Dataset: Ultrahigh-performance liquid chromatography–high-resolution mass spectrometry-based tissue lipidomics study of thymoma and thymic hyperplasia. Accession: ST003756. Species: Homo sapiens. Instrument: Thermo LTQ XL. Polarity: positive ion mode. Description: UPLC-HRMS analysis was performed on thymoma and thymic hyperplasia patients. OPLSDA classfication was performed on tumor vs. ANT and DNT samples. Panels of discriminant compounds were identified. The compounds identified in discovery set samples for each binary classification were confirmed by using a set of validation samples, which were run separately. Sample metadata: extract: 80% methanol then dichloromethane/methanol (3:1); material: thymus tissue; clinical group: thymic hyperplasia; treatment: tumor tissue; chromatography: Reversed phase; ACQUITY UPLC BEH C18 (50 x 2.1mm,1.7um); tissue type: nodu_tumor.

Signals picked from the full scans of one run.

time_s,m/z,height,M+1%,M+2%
527,907.608,8.1e3,-,-
527,754.566,5.7e3,-,-
527,942.559,4.7e3,-,-
528,824.554,3.3e4,42,21
528,787.539,1.9e4,-,-
528,338.334,1.1e4,-,-
528,786.350,8.5e3,-,-
528,902.568,8.3e3,66,-
528,786.923,7.8e3,-,-
528,786.359,7.4e3,-,-
528,786.382,7.2e3,-,-
528,789.173,6.4e3,-,-
528,786.288,6.3e3,74,-
528,786.319,5.2e3,140,-
529,786.663,3.5e4,67,21
529,198.153,2.3e4,-,-
529,786.506,2.2e4,33,-
529,805.571,1.2e4,-,-
529,734.601,1.0e4,-,-
529,786.308,8.2e3,89,-
529,1170.941,8.1e3,-,-
529,102.129,6.4e3,-,-
529,196.778,6.1e3,-,-
529,786.268,5.4e3,-,-
529,787.188,5.2e3,-,-
530,786.555,4.7e4,44,24
530,786.652,4.5e4,-,-
530,760.616,3.2e4,-,-
530,739.547,2.9e4,27,-
530,786.708,2.5e4,48,-
530,814.620,1.9e4,-,-
530,786.726,1.7e4,-,-
530,761.563,1.5e4,26,-
530,200.025,1.4e4,-,-
530,870.552,1.3e4,-,-
530,797.591,1.1e4,-,-
530,273.494,9.0e3,-,-
530,786.325,8.2e3,-,-
530,787.464,8.1e3,-,-
530,755.624,8.0e3,-,-
530,180.102,8.0e3,-,-
530,102.126,7.4e3,-,-
530,762.613,7.4e3,-,-
530,786.226,6.5e3,-,-
530,119.089,4.8e3,-,-
530,762.528,4.8e3,-,-
531,753.563,1.9e4,-,-
531,787.677,1.8e4,-,-
531,384.336,1.5e4,-,-
531,810.655,1.0e4,-,-
531,787.697,1.0e4,-,-
531,810.555,8.1e3,-,-
531,764.560,7.8e3,-,-
531,786.989,5.6e3,92,-
531,339.334,5.2e3,-,-
531,786.520,2.5e4,61,-
531,786.690,2.0e4,30,-
531,786.717,1.6e4,73,-
531,200.022,1.1e4,-,-
531,810.637,8.7e3,-,-
531,854.574,6.6e3,73,-
531,142.026,6.6e3,-,-
531,315.559,5.2e3,-,-
531,236.113,5.1e3,-,-
532,748.585,5.2e4,41,11
532,786.495,1.8e4,58,-
532,787.517,1.0e4,-,-
532,429.509,9.9e3,-,-
532,714.542,8.6e3,-,-
532,384.371,8.3e3,-,-
532,966.390,7.6e3,-,-
532,618.489,6.4e3,-,-
532,158.081,6.3e3,-,-
532,783.644,6.2e3,-,-
532,786.923,5.5e3,-,-
532,241.600,5.2e3,-,-
533,786.534,3.4e4,45,-
533,198.156,2.2e4,-,-
533,781.637,1.5e4,-,-
533,813.600,8.1e3,-,-
533,800.087,7.9e3,-,-
533,573.445,6.4e3,-,-
533,759.629,6.3e3,-,-
533,760.489,6.0e3,-,-
533,824.613,5.9e3,-,-
533,636.547,5.6e3,-,-
534,786.680,2.8e4,-,-
534,384.324,6.8e3,-,-
534,848.558,6.2e3,-,-
534,768.517,5.0e3,-,-
535,760.559,2.6e4,-,-
535,760.622,2.2e4,-,-
535,384.337,2.2e4,21,-
535,754.619,1.2e4,-,-
535,786.444,8.7e3,46,-
535,787.746,5.7e3,-,-
535,550.627,4.4e3,-,-
536,540.534,1.3e4,48,-
536,200.025,1.1e4,-,-
537,200.029,1.2e4,-,-
537,796.634,4.9e3,-,-
538,198.157,1.8e4,-,-
538,146.081,6.6e3,-,-
538,852.505,5.7e3,-,-
538,814.599,5.1e3,-,-
539,794.567,3.2e4,47,11
539,790.533,1.2e4,-,-
539,800.092,7.7e3,-,-
539,660.555,6.4e3,-,-
539,658.539,5.8e3,-,-
539,794.619,4.7e3,-,-
540,768.522,7.6e3,-,-
540,190.105,4.5e3,-,-
541,746.559,9.4e3,-,-
541,1046.792,7.0e3,-,-
542,780.634,2.9e4,-,-
542,746.563,7.3e3,-,-
542,171.067,5.1e3,-,-
543,790.670,1.5e4,-,-
543,798.627,6.6e3,-,-
543,789.682,5.9e3,-,-
543,759.611,5.4e3,-,-
543,931.792,4.5e3,-,-
543,627.519,4.4e3,-,-
544,1047.796,5.5e3,-,-
544,685.435,5.1e3,-,-
544,664.456,4.9e3,-,-
545,427.391,5.7e3,-,-
545,359.371,4.7e3,-,-
546,430.416,5.0e3,-,-
546,429.391,6.6e3,-,-
546,788.632,4.9e3,-,-
547,796.620,3.8e4,45,-
547,139.058,5.8e3,-,-
548,733.621,2.9e4,42,-
549,384.372,8.1e3,-,-
549,809.595,6.9e3,-,-
550,822.646,6.3e3,-,-
551,339.332,5.2e3,-,-
551,158.117,4.5e3,-,-
552,338.330,9.7e3,-,-
553,384.323,6.8e3,-,-
553,719.597,6.1e3,-,-
553,838.642,6.0e3,-,-
553,734.590,4.9e3,-,-
553,174.128,4.5e3,-,-
554,812.539,1.2e4,65,-
554,822.635,1.2e4,48,-
554,786.660,1.1e4,-,-
554,816.573,8.9e3,-,-
555,786.678,8.7e3,-,-
555,786.712,6.2e3,-,-
555,384.373,6.1e3,-,-
555,172.097,5.7e3,-,-
555,384.310,4.4e3,-,-
556,239.147,6.0e3,-,-
556,786.701,5.6e3,-,-
556,429.418,4.5e3,-,-
557,714.542,3.0e4,-,-
557,786.572,2.3e4,-,-
557,768.689,1.7e4,-,-
557,198.151,1.5e4,-,-
557,428.336,1.2e4,-,-
557,429.515,7.6e3,-,-
557,676.679,6.1e3,-,-
557,457.399,5.6e3,-,-
557,429.393,5.0e3,-,-
557,739.590,4.6e3,-,-
557,877.546,4.4e3,-,-
558,384.357,1.9e4,-,-
558,384.365,7.2e3,-,-
558,138.091,6.4e3,-,-
558,552.534,5.0e3,-,-
558,791.673,4.8e3,-,-
558,175.163,4.7e3,-,-
559,384.338,1.6e4,-,-
559,787.643,1.2e4,-,-
559,522.596,1.0e4,44,-
559,828.503,6.6e3,-,-
560,688.196,8.7e3,-,-
560,786.680,8.0e3,-,-
560,786.531,7.9e3,-,-
560,796.634,5.1e3,-,-
561,715.545,1.4e4,24,-
561,740.556,6.9e3,-,-
561,771.572,5.3e3,-,-
561,787.554,4.9e3,-,-
561,200.027,4.4e3,-,-
562,151.035,1.3e4,-,-
562,218.139,7.9e3,-,-
562,408.335,7.3e3,-,-
562,800.083,5.7e3,-,-
562,605.510,5.3e3,-,-
562,864.593,4.6e3,-,-
563,338.330,1.1e4,-,-
563,766.571,8.5e3,-,-
563,786.668,7.8e3,-,-
563,232.050,6.3e3,-,-
563,429.367,5.3e3,-,-
564,820.619,1.5e4,53,-
